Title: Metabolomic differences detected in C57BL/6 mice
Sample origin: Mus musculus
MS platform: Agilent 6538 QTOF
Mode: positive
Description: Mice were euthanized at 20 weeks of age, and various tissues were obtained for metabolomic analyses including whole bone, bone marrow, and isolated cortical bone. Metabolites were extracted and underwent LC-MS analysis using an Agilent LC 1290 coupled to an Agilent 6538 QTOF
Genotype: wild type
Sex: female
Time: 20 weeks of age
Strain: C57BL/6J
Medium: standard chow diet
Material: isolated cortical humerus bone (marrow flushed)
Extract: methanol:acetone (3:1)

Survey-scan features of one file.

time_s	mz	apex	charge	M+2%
30	240.230	1.4e3	-	-
30	447.290	1.3e3	-	-
30	355.279	1.2e3	-	-
32	131.959	5.4e3	-	-
32	204.058	2.9e3	-	-
32	233.072	2.0e3	-	-
32	189.010	1.8e3	-	-
32	502.923	1.7e3	-	-
32	320.949	1.6e3	-	-
32	165.143	1.4e3	-	-
32	570.911	1.3e3	-	-
32	379.913	1.3e3	-	-
32	199.125	1.3e3	-	-
32	363.925	1.1e3	-	-
33	231.058	3.6e3	-	-
33	213.007	2.4e3	-	-
33	333.144	1.6e3	-	-
33	676.854	1.4e3	-	-
33	431.913	1.3e3	-	-
33	635.865	1.1e3	-	-
34	163.130	2.1e3	-	-
34	190.155	1.4e3	-	-
34	814.864	1.2e3	-	-
34	277.095	1.1e3	-	-
34	732.862	1.1e3	-	-
36	289.155	3.8e3	-	-
36	135.102	3.6e3	-	-
36	427.091	1.3e3	-	-
36	300.983	1.2e3	-	-
36	121.964	1.2e3	-	-
36	340.028	1.1e3	-	-
37	176.062	5.7e3	-	-
37	161.013	3.3e3	-	-
37	245.095	3.1e3	-	-
37	274.058	2.2e3	-	-
37	474.934	1.6e3	-	-
37	296.091	1.3e3	-	-
39	255.054	3.6e3	-	-
39	191.024	2.2e3	-	-
39	366.956	2.2e3	-	-
39	366.004	1.3e3	-	-
39	706.885	1.2e3	-	-
39	391.029	1.2e3	-	-
40	702.859	5.3e3	1	-
40	130.155	4.6e3	-	-
40	214.136	4.0e3	-	-
40	203.061	1.9e3	-	-
40	262.129	1.8e3	-	-
40	463.296	1.4e3	-	-
40	373.225	1.2e3	-	-
40	119.123	1.1e3	-	-
41	188.026	3.1e3	-	-
41	288.150	1.9e3	-	-
41	369.258	1.4e3	-	-
43	172.984	1.7e3	-	-
43	126.969	1.7e3	-	-
43	385.287	1.3e3	-	-
44	175.030	4.7e3	-	-
44	190.039	2.7e3	-	-
44	282.271	1.5e3	-	-
44	363.076	1.3e3	-	-
45	113.105	1.7e3	-	-
45	355.141	1.6e3	-	-
45	174.010	1.6e3	-	-
45	455.121	1.5e3	-	-
45	337.097	1.4e3	-	-
45	171.146	1.1e3	-	-
47	139.121	1.8e3	-	-
49	192.155	2.1e3	-	-
49	174.143	1.2e3	-	-
51	682.358	5.7e3	-	-
51	576.326	5.1e3	-	-
52	385.062	3.6e3	-	-
54	550.620	4.1e3	-	-
54	263.121	3.2e3	-	-
54	315.187	2.8e3	-	-
54	663.440	2.5e3	-	-
54	140.140	2.3e3	-	-
55	667.360	6.1e3	-	-
55	803.399	3.6e3	-	-
55	540.531	2.0e3	-	-
56	817.437	3.8e3	-	-
60	372.238	6.4e3	-	-
60	528.406	6.4e3	-	-
60	789.403	6.3e3	-	-
60	484.379	6.1e3	-	-
60	315.174	5.8e3	-	-
60	457.342	5.7e3	-	-
60	295.111	5.6e3	-	-
60	385.287	5.6e3	-	-
60	536.278	5.5e3	-	-
60	403.227	5.2e3	-	-
60	282.277	5.2e3	-	-
60	705.369	5.1e3	-	-
60	570.446	5.1e3	-	-
60	271.147	4.9e3	-	-
60	936.364	4.2e3	-	-
60	105.068	3.9e3	-	-
60	277.210	3.7e3	-	-
60	787.411	2.7e3	-	-
62	228.228	6.1e3	-	-
62	252.224	6.0e3	-	-
62	133.084	5.7e3	-	-
62	785.461	5.5e3	-	-
62	511.279	5.0e3	-	-
62	661.346	5.0e3	-	-
62	198.121	4.5e3	-	-
62	260.122	3.9e3	-	-
62	919.378	3.8e3	-	-
62	766.482	3.8e3	-	-
62	425.210	3.7e3	-	-
62	264.205	3.7e3	-	-
62	869.370	3.5e3	-	-
62	210.144	2.9e3	-	-
63	391.153	6.0e3	-	-
63	752.327	5.8e3	-	-
63	242.136	4.6e3	-	-
63	358.222	2.6e3	-	-
64	805.381	5.9e3	-	-
64	206.075	5.2e3	-	-
64	573.157	5.0e3	-	-
64	500.384	4.7e3	-	-
64	286.105	3.3e3	-	-
64	456.361	2.9e3	-	-
64	244.186	2.3e3	-	-
66	156.996	6.6e3	-	-
66	616.459	5.5e3	-	-
66	264.075	4.9e3	-	-
66	106.062	4.9e3	-	-
66	253.059	4.2e3	-	-
66	435.178	4.2e3	-	-
66	168.097	3.9e3	-	-
66	226.948	3.3e3	-	-
67	343.107	5.7e3	-	-
67	270.975	3.7e3	-	-
67	359.104	3.6e3	-	-
67	209.036	3.6e3	-	-
67	483.186	2.3e3	-	-
67	657.372	2.0e3	-	-
69	574.424	2.2e3	-	-
69	810.512	2.2e3	-	-
69	239.169	1.7e3	-	-
70	707.477	4.3e3	-	-
70	702.527	2.0e3	-	-
71	849.410	5.0e3	1	-
71	730.557	3.7e3	-	-
71	563.416	3.1e3	-	-
71	691.454	2.9e3	-	-
71	354.244	2.2e3	-	-
71	588.208	2.1e3	-	-
73	860.497	4.0e3	-	-
73	512.412	3.6e3	-	-
73	681.413	2.9e3	-	-
73	597.438	2.5e3	-	-
74	556.314	4.1e3	-	-
74	595.374	3.5e3	-	-
74	554.454	1.9e3	-	-
75	479.203	3.3e3	-	-
75	809.571	1.9e3	-	-
77	728.424	4.4e3	-	-
77	618.446	4.4e3	-	-
77	677.488	3.9e3	-	-
77	407.196	1.9e3	-	-
77	645.363	1.5e3	-	-
78	628.485	5.8e3	-	-
78	642.503	5.5e3	1	-
78	639.395	3.9e3	-	-
78	634.445	3.7e3	1	-
78	480.186	3.4e3	-	-
78	614.474	2.6e3	-	-
78	288.150	2.4e3	-	-
79	139.104	6.2e3	-	-
79	533.101	5.1e3	-	-
79	641.463	4.5e3	-	-
79	751.316	3.0e3	-	-
79	784.554	3.0e3	-	-
79	774.582	2.9e3	-	-
79	418.076	2.9e3	-	-
79	808.572	2.8e3	-	-
79	760.572	2.8e3	-	-
79	629.496	2.5e3	-	-
79	502.276	2.4e3	-	-
79	492.310	2.0e3	-	-
79	893.433	2.0e3	-	-
79	635.260	1.9e3	-	-
81	758.579	5.5e3	-	-
81	675.326	3.8e3	-	-
81	926.594	2.8e3	-	-
81	570.230	2.6e3	-	-
81	260.122	2.6e3	-	-
81	472.149	2.6e3	-	-
81	837.445	2.4e3	-	-
81	759.039	2.3e3	-	-
81	787.411	2.1e3	-	-
81	355.194	2.0e3	-	-
81	325.030	1.9e3	-	-
82	838.542	6.4e3	1	-
82	647.432	4.8e3	-	-
82	686.534	4.6e3	-	-
82	903.518	4.2e3	-	-
